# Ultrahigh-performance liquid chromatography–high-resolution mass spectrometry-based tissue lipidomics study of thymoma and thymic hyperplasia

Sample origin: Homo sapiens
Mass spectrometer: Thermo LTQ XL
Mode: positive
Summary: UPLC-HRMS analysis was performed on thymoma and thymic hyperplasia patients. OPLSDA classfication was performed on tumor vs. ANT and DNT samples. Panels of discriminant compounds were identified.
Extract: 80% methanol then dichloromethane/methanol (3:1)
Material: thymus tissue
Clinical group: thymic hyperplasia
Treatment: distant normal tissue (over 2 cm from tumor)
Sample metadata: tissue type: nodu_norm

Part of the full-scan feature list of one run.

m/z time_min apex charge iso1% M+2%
902.819 17.05 9.7e6 1 62 27
850.789 17.05 4.8e6 1 57 14
881.757 17.05 3.2e5 1 50 15
100.538 17.05 1.3e5 - - -
100.426 17.06 3.2e5 - - -
897.730 17.06 1.6e5 1 48 -
876.844 17.06 1.1e5 1 57 18
876.774 17.06 1.0e5 1 54 16
855.741 17.06 8.0e4 1 54 15
923.744 17.06 7.7e4 1 64 -
876.761 17.06 7.6e4 1 73 21
103.111 17.08 2.5e5 - - -
121.122 17.09 1.4e6 - - -
824.771 17.09 1.7e5 1 51 16
907.771 17.09 1.4e5 1 62 -
100.315 17.11 3.8e5 - - -
890.817 17.17 1.1e5 1 48 11
838.786 17.17 5.5e4 - - -
121.122 17.19 1.2e6 - - -
864.803 17.20 9.3e4 1 43 13
121.122 17.22 1.3e6 - - -
103.111 17.22 2.3e5 - - -
132.102 17.23 1.5e5 - - -
102.127 17.26 8.5e5 - - -
930.849 17.29 3.6e5 1 47 -
103.111 17.29 2.5e5 - - -
132.102 17.29 1.6e5 - - -
904.835 17.31 2.3e6 1 59 14
121.122 17.31 1.2e6 - - -
100.539 17.31 1.3e5 - - -
909.787 17.31 9.0e4 1 47 17
100.650 17.31 7.4e4 - - -
102.127 17.32 9.1e5 - - -
879.822 17.32 6.4e5 1 15 3
102.127 17.37 8.6e5 - - -
121.122 17.39 1.3e6 - - -
118.086 17.39 1.9e5 - - -
102.127 17.40 9.4e5 - - -
138.055 17.43 1.8e5 - - -
118.086 17.47 1.7e5 - - -
132.102 17.47 1.7e5 - - -
121.122 17.51 1.3e6 - - -
102.127 17.51 9.4e5 - - -
132.102 17.56 1.5e5 - - -
121.122 17.58 1.2e6 - - -
102.127 17.58 9.1e5 - - -
118.086 17.58 1.6e5 - - -
138.055 17.59 1.8e5 - - -
102.127 17.64 9.3e5 - - -
121.122 17.66 1.3e6 - - -
103.111 17.67 2.8e5 - - -
138.055 17.67 1.7e5 - - -
102.127 17.69 9.6e5 - - -
118.086 17.69 1.8e5 - - -
102.127 17.71 9.2e5 - - -
138.055 17.72 1.8e5 - - -
122.125 17.77 8.6e4 - - -
103.111 17.79 2.6e5 - - -
102.127 17.82 1.0e6 - - -
121.122 17.83 1.4e6 - - -
121.122 17.87 1.3e6 - - -
103.111 17.90 2.7e5 - - -
102.127 17.94 1.0e6 - - -
